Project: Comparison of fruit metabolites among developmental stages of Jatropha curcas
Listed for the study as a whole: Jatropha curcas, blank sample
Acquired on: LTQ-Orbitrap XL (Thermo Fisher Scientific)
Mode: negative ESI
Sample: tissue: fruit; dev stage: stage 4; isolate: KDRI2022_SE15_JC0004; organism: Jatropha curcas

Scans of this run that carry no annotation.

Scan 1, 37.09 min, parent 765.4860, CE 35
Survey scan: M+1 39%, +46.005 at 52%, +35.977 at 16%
721.3597 / 999

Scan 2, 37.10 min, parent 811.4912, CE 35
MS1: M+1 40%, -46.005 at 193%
370.1129 / 147
387.0831 / 185
608.0549 / 169
752.9698 / 203
782.1595 / 351
791.3027 / 999
793.2554 / 296

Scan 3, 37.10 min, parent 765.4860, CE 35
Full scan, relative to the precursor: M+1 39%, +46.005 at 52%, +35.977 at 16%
721.3848 / 594
722.3550 / 999

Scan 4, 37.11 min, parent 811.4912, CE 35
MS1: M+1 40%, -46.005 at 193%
593.0544 / 886
710.5907 / 999
772.3763 / 885
792.5252 / 552

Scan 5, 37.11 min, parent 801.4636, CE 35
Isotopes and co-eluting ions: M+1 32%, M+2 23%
721.3566 / 999
765.0173 / 180

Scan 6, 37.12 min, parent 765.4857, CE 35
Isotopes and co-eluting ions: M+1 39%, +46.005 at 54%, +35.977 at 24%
721.3082 / 999

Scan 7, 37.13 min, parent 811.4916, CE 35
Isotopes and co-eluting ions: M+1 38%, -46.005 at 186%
753.7288 / 430
793.7372 / 999

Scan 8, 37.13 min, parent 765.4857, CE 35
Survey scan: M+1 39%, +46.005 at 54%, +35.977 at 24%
721.3748 / 999
722.3994 / 450

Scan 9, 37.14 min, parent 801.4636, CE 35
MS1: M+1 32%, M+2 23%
721.3580 / 999
765.1109 / 156

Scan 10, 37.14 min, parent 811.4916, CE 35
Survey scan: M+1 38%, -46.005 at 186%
462.5766 / 251
593.1696 / 999
606.0040 / 326

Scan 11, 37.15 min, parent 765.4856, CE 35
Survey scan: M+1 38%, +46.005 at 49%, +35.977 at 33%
721.3810 / 999

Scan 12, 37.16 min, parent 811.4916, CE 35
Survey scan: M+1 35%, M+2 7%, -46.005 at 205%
589.9529 / 886
621.8459 / 386
752.5433 / 636
793.0728 / 999

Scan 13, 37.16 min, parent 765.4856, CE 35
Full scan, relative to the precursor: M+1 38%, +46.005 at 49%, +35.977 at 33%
721.4487 / 237
722.3877 / 999

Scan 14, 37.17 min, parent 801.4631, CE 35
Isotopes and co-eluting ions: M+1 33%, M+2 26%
721.3421 / 999
765.0648 / 171

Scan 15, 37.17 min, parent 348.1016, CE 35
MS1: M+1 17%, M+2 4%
207.0126 / 999
304.0558 / 935

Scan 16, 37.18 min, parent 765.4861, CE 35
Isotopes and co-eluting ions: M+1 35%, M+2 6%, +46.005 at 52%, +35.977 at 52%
721.3471 / 999

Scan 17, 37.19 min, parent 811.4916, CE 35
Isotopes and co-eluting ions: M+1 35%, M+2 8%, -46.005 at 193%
336.1732 / 557
592.0930 / 557
711.3463 / 444
751.2076 / 368
753.3398 / 999

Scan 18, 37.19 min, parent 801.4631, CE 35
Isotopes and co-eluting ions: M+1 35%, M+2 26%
721.3116 / 999
765.0341 / 174

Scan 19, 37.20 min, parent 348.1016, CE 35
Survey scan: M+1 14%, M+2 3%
207.0571 / 999
304.0209 / 833

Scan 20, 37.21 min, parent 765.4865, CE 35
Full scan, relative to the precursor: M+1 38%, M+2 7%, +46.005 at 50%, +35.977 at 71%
721.3395 / 999

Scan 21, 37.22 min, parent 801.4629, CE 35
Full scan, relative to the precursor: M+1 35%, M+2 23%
721.3807 / 999
764.5322 / 41
765.1359 / 145

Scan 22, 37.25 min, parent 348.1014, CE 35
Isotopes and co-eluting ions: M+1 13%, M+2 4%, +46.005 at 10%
207.0406 / 999
304.0776 / 831

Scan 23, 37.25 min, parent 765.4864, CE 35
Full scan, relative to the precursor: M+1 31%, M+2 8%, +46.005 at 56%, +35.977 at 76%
721.4405 / 999

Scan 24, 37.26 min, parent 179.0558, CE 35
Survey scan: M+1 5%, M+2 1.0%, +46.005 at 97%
70.9927 / 43
87.0882 / 97
89.0615 / 410
113.0898 / 150
117.0941 / 72
119.0493 / 293
125.0987 / 59
130.9510 / 143
134.9256 / 86
143.1190 / 551
149.0787 / 51
160.9034 / 999

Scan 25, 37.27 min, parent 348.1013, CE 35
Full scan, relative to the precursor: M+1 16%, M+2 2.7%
207.0575 / 999
304.0465 / 886

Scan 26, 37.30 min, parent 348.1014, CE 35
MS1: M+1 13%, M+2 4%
207.0710 / 999
304.0479 / 879

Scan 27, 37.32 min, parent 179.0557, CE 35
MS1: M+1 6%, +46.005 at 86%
88.9955 / 423
112.9351 / 138
118.9865 / 311
131.0003 / 116
135.0153 / 96
141.0621 / 70
143.1247 / 516
148.9427 / 43
159.0000 / 69
161.0540 / 999

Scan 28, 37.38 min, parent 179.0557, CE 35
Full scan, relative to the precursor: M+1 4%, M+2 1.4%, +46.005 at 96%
87.0134 / 60
89.0043 / 455
113.0221 / 134
117.1285 / 47
118.9715 / 258
124.9022 / 45
131.0051 / 122
143.1013 / 472
148.9928 / 127
159.0053 / 80
161.0708 / 999

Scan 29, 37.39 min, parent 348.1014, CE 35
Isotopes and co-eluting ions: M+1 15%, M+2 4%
207.0764 / 999
304.0388 / 857

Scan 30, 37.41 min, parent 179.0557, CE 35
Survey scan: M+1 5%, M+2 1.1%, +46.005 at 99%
71.0944 / 74
87.0436 / 143
89.0092 / 592
113.1038 / 108
119.1267 / 139
131.0088 / 206
143.0899 / 442
161.0904 / 999

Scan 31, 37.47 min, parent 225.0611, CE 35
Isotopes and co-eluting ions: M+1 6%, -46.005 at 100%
179.0978 / 999
207.1048 / 78

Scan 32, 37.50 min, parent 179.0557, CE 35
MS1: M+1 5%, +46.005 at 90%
71.0841 / 69
84.9893 / 48
89.0527 / 523
113.0500 / 124
117.0413 / 70
119.0113 / 237
125.0692 / 94
130.8808 / 110
143.1345 / 679
149.0000 / 89
158.9604 / 79
161.0551 / 999

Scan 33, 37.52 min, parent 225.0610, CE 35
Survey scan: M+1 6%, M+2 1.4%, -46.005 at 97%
179.0401 / 999
207.1324 / 73

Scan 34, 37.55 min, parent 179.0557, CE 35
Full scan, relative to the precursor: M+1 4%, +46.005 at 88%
70.9721 / 57
87.0061 / 117
88.9364 / 384
101.0686 / 83
113.0394 / 106
117.0861 / 41
119.0614 / 300
131.0258 / 116
143.0070 / 431
149.1003 / 58
159.1303 / 63
161.0385 / 999

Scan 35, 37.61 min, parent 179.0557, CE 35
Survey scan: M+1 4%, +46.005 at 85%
87.0569 / 68
88.9508 / 519
101.0695 / 101
113.0701 / 88
119.0836 / 216
124.9189 / 56
130.9551 / 139
141.1320 / 86
143.1370 / 433
148.9377 / 64
161.0727 / 999

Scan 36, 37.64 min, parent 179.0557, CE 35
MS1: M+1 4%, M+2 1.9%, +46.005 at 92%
86.9832 / 118
89.0948 / 321
113.0818 / 86
117.0355 / 47
119.0128 / 339
130.8786 / 137
141.0217 / 40
143.1135 / 418
148.9508 / 70
159.0902 / 59
161.0819 / 999

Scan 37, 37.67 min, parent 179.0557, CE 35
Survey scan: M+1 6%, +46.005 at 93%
89.0361 / 453
101.0606 / 67
113.1108 / 175
117.1167 / 52
118.9586 / 273
130.9340 / 132
135.1509 / 63
143.0860 / 393
149.0611 / 93
160.9556 / 999

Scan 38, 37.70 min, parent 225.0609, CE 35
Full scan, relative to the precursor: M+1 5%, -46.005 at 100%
178.9973 / 999
207.0357 / 72

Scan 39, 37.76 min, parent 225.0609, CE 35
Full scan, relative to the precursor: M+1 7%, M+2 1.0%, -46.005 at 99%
178.9678 / 999
206.9959 / 66

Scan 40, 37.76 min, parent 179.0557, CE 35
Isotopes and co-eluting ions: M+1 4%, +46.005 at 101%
71.0334 / 55
86.9549 / 59
89.0923 / 355
101.0986 / 69
106.8568 / 93
113.1124 / 86
116.9984 / 41
118.9769 / 267
125.1180 / 70
131.0162 / 97
143.0174 / 583
149.0040 / 86
159.0721 / 93
161.1440 / 999

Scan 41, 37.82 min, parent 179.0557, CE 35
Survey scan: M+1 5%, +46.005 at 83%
59.0627 / 48
71.0308 / 40
87.1037 / 64
89.0328 / 475
101.0123 / 92
113.1238 / 70
118.9679 / 226
125.1353 / 42
130.9697 / 141
142.9929 / 496
148.9800 / 49
159.1250 / 99
161.0938 / 999

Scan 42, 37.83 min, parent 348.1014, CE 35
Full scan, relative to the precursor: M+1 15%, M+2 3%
207.0354 / 999
304.0389 / 831

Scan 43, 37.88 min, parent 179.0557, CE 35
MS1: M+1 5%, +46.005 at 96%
86.8761 / 80
89.0082 / 329
113.0301 / 46
118.9933 / 327
131.0768 / 56
135.0234 / 73
143.1337 / 467
148.9953 / 111
159.1021 / 107
161.0659 / 999

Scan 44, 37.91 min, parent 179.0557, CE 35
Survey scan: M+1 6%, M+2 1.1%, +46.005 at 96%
87.0018 / 43
88.9984 / 407
106.9239 / 65
113.0360 / 69
117.1595 / 69
119.0170 / 238
125.1126 / 62
131.1037 / 137
143.0974 / 490
148.9980 / 81
161.0526 / 999

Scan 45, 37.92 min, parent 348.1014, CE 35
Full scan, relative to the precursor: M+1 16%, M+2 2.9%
207.1419 / 999
304.0172 / 825

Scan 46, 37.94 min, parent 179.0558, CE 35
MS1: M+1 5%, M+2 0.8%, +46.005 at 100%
71.0746 / 53
87.0539 / 150
88.9961 / 458
113.1401 / 102
117.1067 / 53
119.0588 / 244
131.0514 / 167
143.1088 / 411
149.0405 / 75
159.1432 / 72
161.1261 / 999

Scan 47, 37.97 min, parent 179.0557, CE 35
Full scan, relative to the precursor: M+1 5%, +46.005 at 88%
87.1077 / 82
89.0488 / 441
101.0706 / 55
119.0186 / 245
130.9814 / 97
140.9750 / 45
143.0741 / 520
161.1405 / 999

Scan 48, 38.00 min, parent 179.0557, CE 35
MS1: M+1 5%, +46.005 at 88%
87.0989 / 72
88.9602 / 601
113.0316 / 78
117.0324 / 114
118.9280 / 219
130.9926 / 81
135.0397 / 102
143.1073 / 328
161.0378 / 999

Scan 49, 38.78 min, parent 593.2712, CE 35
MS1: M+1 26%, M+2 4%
223.0257 / 335
241.0261 / 641
277.3217 / 280
315.0918 / 999
333.1320 / 121

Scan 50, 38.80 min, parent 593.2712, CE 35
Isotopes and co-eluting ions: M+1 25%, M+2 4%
223.0617 / 303
241.0337 / 611
277.3399 / 294
315.0756 / 999
333.1854 / 84

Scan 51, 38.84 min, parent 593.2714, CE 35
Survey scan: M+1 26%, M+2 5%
223.0424 / 332
241.0087 / 580
277.3219 / 335
315.0844 / 999
333.1388 / 107

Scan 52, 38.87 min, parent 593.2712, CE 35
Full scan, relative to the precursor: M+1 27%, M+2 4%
223.0437 / 332
241.0226 / 598
277.2291 / 323
315.0771 / 999
333.0816 / 104

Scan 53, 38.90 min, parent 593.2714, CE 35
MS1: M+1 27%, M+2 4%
223.0432 / 292
241.0824 / 508
277.3101 / 270
315.0565 / 999
333.1490 / 113

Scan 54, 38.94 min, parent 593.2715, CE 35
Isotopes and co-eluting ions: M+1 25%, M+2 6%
223.1504 / 339
241.0381 / 589
259.2075 / 41
277.3164 / 228
315.0678 / 999
333.1509 / 114

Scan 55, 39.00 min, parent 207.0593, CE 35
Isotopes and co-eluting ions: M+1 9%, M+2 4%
73.9870 / 380
161.1228 / 253
173.0439 / 999
189.2224 / 103

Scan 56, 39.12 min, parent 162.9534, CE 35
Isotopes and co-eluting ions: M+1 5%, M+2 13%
77.9614 / 42
116.8751 / 44
118.9992 / 93
125.0545 / 983
127.0144 / 999
145.0263 / 93

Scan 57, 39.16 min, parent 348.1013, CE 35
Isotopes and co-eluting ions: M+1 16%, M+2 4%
207.0528 / 999
304.0565 / 850

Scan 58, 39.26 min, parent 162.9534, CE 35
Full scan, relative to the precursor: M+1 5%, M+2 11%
118.9651 / 121
125.0181 / 875
127.0596 / 999
135.1725 / 55
143.0747 / 48

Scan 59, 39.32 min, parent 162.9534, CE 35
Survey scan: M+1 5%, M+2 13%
119.0018 / 98
125.0061 / 999
127.0577 / 638
135.1386 / 50
136.0342 / 69

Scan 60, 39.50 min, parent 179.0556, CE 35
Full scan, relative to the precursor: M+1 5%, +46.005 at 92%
88.9983 / 431
101.1008 / 80
106.8913 / 60
113.1369 / 88
117.0827 / 64
119.0412 / 220
125.0247 / 55
130.8935 / 99
143.0616 / 294
159.1109 / 46
161.0546 / 999
